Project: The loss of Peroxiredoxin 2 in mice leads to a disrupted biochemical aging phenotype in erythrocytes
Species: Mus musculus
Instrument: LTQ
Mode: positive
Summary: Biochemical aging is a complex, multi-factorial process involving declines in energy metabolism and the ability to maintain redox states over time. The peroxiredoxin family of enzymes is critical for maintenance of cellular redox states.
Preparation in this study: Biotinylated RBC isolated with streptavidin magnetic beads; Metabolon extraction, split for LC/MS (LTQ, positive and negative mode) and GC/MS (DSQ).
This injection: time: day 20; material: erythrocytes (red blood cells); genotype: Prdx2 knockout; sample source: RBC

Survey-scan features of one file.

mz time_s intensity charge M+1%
120.2 32 1.6e4 - -
131.2 33 6.2e4 - -
137.0 33 5.7e4 - -
234.1 33 4.0e4 - -
138.1 33 2.3e4 - -
106.1 33 1.3e4 - -
134.1 33 1.2e4 - -
166.9 33 6.3e4 - -
164.1 33 2.8e4 - -
179.0 33 1.9e4 - -
287.0 33 6.9e3 - -
133.1 34 5.4e4 - -
373.2 34 7.2e3 - -
146.2 34 3.5e4 - -
141.2 35 1.7e4 - -
237.1 35 1.1e4 - -
305.0 35 9.7e3 - -
508.7 35 8.5e3 - -
341.0 35 8.0e3 - -
173.1 35 3.0e4 - -
221.0 35 2.1e4 - -
239.1 35 1.8e4 - -
289.0 35 1.2e4 - -
356.9 35 1.1e4 - -
273.1 35 1.0e4 - -
492.8 35 1.0e4 - -
524.7 35 8.8e3 - -
592.6 35 8.5e3 - -
424.7 35 7.6e3 - -
307.1 35 7.2e3 - -
255.1 35 1.8e4 - -
440.6 35 9.3e3 1 40
430.8 36 2.3e4 - -
226.3 36 1.6e4 - -
482.7 36 8.4e3 - -
514.7 36 5.1e4 1 13
298.2 36 2.5e4 - -
194.1 36 1.4e4 - -
903.5 36 8.7e3 - -
735.6 36 8.2e3 - -
532.7 37 2.3e4 - -
188.2 37 1.4e4 - -
608.5 37 7.0e3 - -
818.4 37 4.2e4 - -
130.3 37 1.0e4 - -
954.4 37 8.7e3 - -
734.6 37 4.6e4 - -
732.4 37 4.1e4 1 50
582.7 37 4.0e4 - -
684.6 37 2.7e4 - -
833.8 37 2.4e4 - -
870.6 37 2.3e4 - -
752.5 37 2.0e4 - -
950.3 37 1.9e4 - -
936.3 37 1.6e4 - -
920.5 37 1.5e4 - -
725.6 37 1.1e4 - -
985.7 37 1.1e4 - -
898.6 37 8.8e3 - -
762.3 37 8.5e3 - -
632.6 38 5.5e4 1 31
866.4 38 5.1e4 1 38
700.6 38 3.9e4 1 18
882.3 38 3.7e4 1 36
650.6 38 3.2e4 - -
292.9 38 3.1e4 - -
814.3 38 3.0e4 - -
526.6 38 2.6e4 - -
926.5 38 2.1e4 1 46
640.7 38 2.0e4 1 55
444.7 38 1.8e4 - -
672.3 38 1.8e4 - -
638.8 38 1.7e4 - -
970.4 38 1.7e4 - -
842.6 38 1.4e4 - -
611.6 38 1.2e4 - -
791.6 38 1.1e4 - -
904.6 38 1.1e4 - -
722.5 38 9.0e3 - -
793.5 38 7.3e3 1 55
730.4 38 6.2e4 - -
564.6 38 6.0e4 1 28
442.6 38 5.7e4 1 12
666.6 38 5.5e4 1 43
716.5 38 5.3e4 1 20
664.5 38 4.9e4 1 45
428.7 38 4.8e4 - -
594.5 38 4.3e4 - -
918.5 38 4.1e4 - -
902.4 38 4.0e4 - -
934.4 38 4.0e4 1 25
784.5 38 4.0e4 1 16
396.7 38 3.8e4 - -
680.5 38 3.7e4 - -
512.7 38 3.6e4 - -
596.5 38 3.6e4 1 55
800.5 38 3.5e4 - -
746.4 38 3.3e4 - -
886.5 38 3.3e4 1 43
816.4 38 3.1e4 1 48
741.1 38 2.8e4 1 55
706.6 38 2.6e4 - -
718.6 38 2.5e4 1 48
952.3 38 2.2e4 - -
802.5 38 2.2e4 1 43
901.7 38 2.0e4 - -
832.3 38 2.0e4 - -
764.4 38 2.0e4 - -
825.5 38 1.7e4 - -
673.5 38 1.6e4 - -
528.3 38 1.5e4 - -
911.6 38 1.5e4 - -
986.4 38 1.3e4 1 51
874.4 38 1.3e4 1 87
723.4 38 1.3e4 - -
604.1 38 1.2e4 - -
840.5 38 9.6e3 - -
807.5 38 9.0e3 - -
790.4 38 8.8e3 - -
448.8 38 7.0e3 - -
616.6 39 5.1e4 1 11
360.8 39 4.0e4 - -
884.5 39 3.7e4 - -
605.5 39 3.2e4 1 27
768.5 39 3.2e4 1 19
245.0 39 3.1e4 - -
868.5 39 3.0e4 1 55
639.8 39 2.6e4 - -
604.5 39 2.6e4 - -
418.3 39 2.5e4 - -
588.6 39 2.4e4 - -
606.5 39 2.3e4 1 64
498.6 39 2.3e4 - -
656.6 39 2.3e4 - -
622.6 39 2.2e4 1 64
657.6 39 2.2e4 - -
638.1 39 2.1e4 - -
773.8 39 2.1e4 - -
561.9 39 2.0e4 - -
674.6 39 1.9e4 1 52
589.6 39 1.8e4 1 51
655.7 39 1.8e4 - -
815.7 39 1.8e4 - -
826.5 39 1.7e4 - -
758.7 39 1.7e4 1 45
748.6 39 1.7e4 - -
820.5 39 1.6e4 - -
613.7 39 1.4e4 - -
726.6 39 1.4e4 1 52
822.7 39 1.4e4 - -
809.7 39 1.4e4 - -
892.5 39 1.4e4 - -
672.5 39 1.3e4 - -
757.4 39 1.3e4 - -
708.7 39 1.3e4 - -
529.6 39 1.2e4 - -
854.5 39 1.2e4 - -
830.4 39 1.1e4 - -
709.6 39 1.1e4 - -
591.6 39 1.0e4 - -
414.7 39 1.0e4 - -
770.4 39 9.8e3 - -
895.4 39 8.9e3 - -
500.8 39 8.8e3 - -
504.7 39 8.7e3 - -
993.4 39 8.7e3 - -
838.7 39 8.1e3 - -
211.1 39 5.5e4 - -
236.1 39 5.0e4 - -
433.2 39 4.7e4 1 31
704.3 39 3.2e4 - -
552.7 39 3.2e4 - -
136.3 39 2.9e4 - -
468.8 39 2.6e4 - -
654.5 39 2.5e4 - -
621.8 39 2.5e4 - -
213.1 39 2.2e4 - -
520.7 39 2.2e4 1 34
484.8 39 2.0e4 - -
568.7 39 2.0e4 - -
772.5 39 1.9e4 - -
536.6 39 1.9e4 1 44
677.4 39 1.8e4 - -
317.0 39 1.8e4 - -
668.7 39 1.7e4 - -
620.6 39 1.6e4 - -
720.3 39 1.6e4 - -
610.5 39 1.6e4 - -
670.7 39 1.4e4 - -
575.2 39 1.4e4 - -
624.6 39 1.3e4 - -
516.7 39 1.3e4 - -
265.1 39 1.2e4 - -
626.6 39 1.2e4 - -
315.0 39 1.2e4 - -
332.8 39 1.2e4 - -
364.7 39 1.1e4 - -
586.6 39 1.1e4 - -
587.8 39 1.1e4 - -
542.6 39 1.0e4 - -
280.9 39 1.0e4 - -
608.6 39 9.7e3 - -
706.2 39 9.4e3 - -
711.8 39 9.1e3 - -
676.4 39 8.8e3 - -
272.2 39 8.7e3 - -
914.7 39 8.4e3 - -
560.5 39 8.4e3 - -
250.1 39 8.3e3 - -
702.7 39 8.1e3 - -
543.6 39 7.7e3 - -
535.8 39 7.0e3 - -
337.1 39 4.9e4 - -
246.2 39 4.6e4 - -
164.1 39 4.4e4 - -
198.1 39 4.1e4 - -
238.1 39 4.0e4 - -
399.0 39 3.8e4 - -
156.2 39 3.8e4 - -
219.1 39 3.5e4 - -
278.3 39 3.0e4 - -
299.1 39 2.4e4 - -
257.0 39 2.3e4 - -
128.2 39 2.3e4 - -
233.0 39 2.2e4 - -
283.1 39 2.0e4 - -
263.1 39 2.0e4 - -
113.1 39 1.9e4 - -
161.1 39 1.9e4 - -
301.2 39 1.7e4 - -
249.1 39 1.6e4 - -
178.1 39 1.5e4 - -
384.6 39 1.4e4 - -
235.1 39 1.4e4 - -
380.9 39 1.3e4 - -
256.2 39 1.2e4 - -
386.9 39 1.1e4 - -
302.0 39 1.1e4 - -
538.6 39 9.7e3 - -
517.7 39 9.4e3 - -
331.1 39 8.9e3 - -
363.9 39 8.8e3 - -
424.9 39 8.4e3 - -
405.8 39 8.4e3 - -
642.7 39 7.8e3 - -
142.2 39 7.6e3 - -
112.1 39 7.6e3 - -
474.7 39 7.3e3 - -
388.7 39 7.2e3 - -
431.7 39 7.1e3 - -
508.8 39 7.0e3 - -
126.1 40 4.9e4 - -
134.1 40 4.3e4 - -
254.1 40 2.0e4 - -
346.0 40 1.8e4 - -
402.6 40 1.1e4 - -
313.9 40 1.1e4 - -
336.2 40 1.1e4 - -
385.2 40 9.3e3 - -
216.1 40 6.2e4 - -
225.2 40 5.0e4 - -
307.9 40 2.3e4 - -
224.1 40 1.6e4 - -
212.2 40 1.5e4 - -
302.9 40 1.5e4 - -
470.9 40 8.5e3 - -
197.1 40 3.5e4 - -
228.1 40 2.8e4 - -
471.4 40 2.3e4 - -
383.0 40 2.3e4 - -
307.0 40 2.1e4 - -
267.1 40 1.9e4 - -
370.9 40 1.2e4 - -
268.1 41 6.3e4 - -
130.4 41 3.0e4 - -
312.9 41 2.4e4 - -
372.9 41 2.2e4 - -
302.6 41 1.5e4 - -
350.0 41 8.0e3 - -
284.3 41 3.6e4 - -
251.0 41 1.5e4 - -
248.1 42 3.8e4 1 20
471.9 42 3.4e4 - -
354.8 42 1.5e4 - -
391.0 42 2.2e4 - -
247.2 42 1.5e4 - -
113.1 42 1.4e4 - -
252.1 42 1.2e4 - -
300.0 42 1.0e4 - -
346.0 43 1.6e4 - -
280.1 43 1.5e4 - -
215.1 43 1.3e4 - -
411.3 43 6.8e3 - -
146.1 43 3.3e4 - -
282.1 43 1.4e4 - -
138.1 44 3.4e4 - -
455.0 45 4.0e4 1 20
323.1 45 2.6e4 - -
379.2 45 1.9e4 1 25
454.1 45 1.3e4 - -
373.3 45 2.7e4 - -
303.1 45 8.0e3 - -
162.1 45 5.8e4 - -
302.8 45 1.3e4 - -
372.1 45 6.8e3 - -
302.2 46 1.1e4 - -
509.9 46 1.1e4 1 35
328.1 46 9.8e3 - -
394.5 46 4.3e4 - -
272.1 46 1.5e4 - -
244.1 46 1.1e4 - -
277.1 46 1.1e4 - -
190.1 47 1.6e4 - -
369.3 47 3.9e4 1 40
274.2 47 9.5e3 - -
144.1 48 3.2e4 - -
684.1 48 1.1e4 1 39
268.1 48 7.0e3 - -
246.1 49 3.8e4 - -
346.0 49 1.4e4 - -
222.1 50 1.3e4 - -
247.1 50 1.1e4 - -
175.1 50 3.4e4 - -
269.1 51 2.9e4 - -
255.1 51 1.5e4 - -
309.0 51 1.3e4 - -
300.1 51 8.7e3 - -
292.1 51 8.4e3 - -
314.1 51 7.7e3 - -
291.2 51 7.5e3 - -
293.1 52 7.4e3 - -
336.1 52 2.7e4 1 33
301.1 52 7.0e3 - -
577.9 53 1.2e4 1 16
306.1 54 5.8e4 1 18
329.2 54 7.1e3 - -
248.1 55 1.4e4 - -
278.2 55 3.5e4 - -
276.1 56 3.5e4 - -
136.1 56 2.2e4 - -
249.1 56 1.9e4 1 28
411.1 56 1.4e4 - -
371.0 57 1.1e4 - -
487.1 57 1.4e4 - -
146.2 58 1.4e4 - -
257.1 58 1.1e4 - -
412.0 59 1.0e4 - -
162.1 60 2.5e4 - -
224.1 60 1.7e4 - -
336.9 60 1.3e4 - -
240.1 60 9.9e3 - -
484.3 60 3.5e4 1 27
428.0 60 2.5e4 - -
218.1 60 1.8e4 - -
274.1 60 1.2e4 - -
256.1 61 1.6e4 - -
212.1 61 1.3e4 - -
289.2 61 7.1e3 - -
130.1 62 5.2e4 - -
437.2 62 7.7e3 - -
409.1 63 2.6e4 1 37
329.9 63 1.8e4 - -
331.0 63 7.8e3 - -
487.1 64 1.2e4 1 18
526.9 65 2.2e4 - -
315.0 65 1.0e4 1 36
563.7 65 5.7e4 1 32
230.0 65 3.7e4 - -
192.1 65 2.8e4 - -
356.9 65 1.8e4 - -
535.2 65 1.6e4 1 36
208.1 65 1.4e4 - -
356.0 65 1.3e4 - -
276.1 65 1.3e4 - -
357.8 65 1.3e4 - -
318.1 65 1.1e4 1 35
605.8 65 7.9e3 - -
158.2 66 3.1e4 - -
359.0 66 1.2e4 1 29
282.0 66 7.7e3 - -
694.8 66 2.7e4 1 28
399.1 66 1.5e4 - -
235.9 66 1.3e4 - -
243.9 66 1.0e4 - -
247.1 67 3.1e4 - -
229.2 67 1.5e4 - -
193.1 67 1.3e4 - -
267.3 67 1.0e4 - -
321.4 67 8.4e3 - -
294.0 67 7.1e3 - -
221.9 67 2.7e4 - -
108.1 67 2.5e4 - -
288.0 67 1.0e4 - -
253.1 67 8.6e3 - -
299.0 67 8.3e3 - -
238.1 67 7.0e3 - -
175.1 67 2.8e4 - -
411.8 67 1.8e4 - -
608.0 67 1.7e4 - -
191.1 67 1.7e4 - -
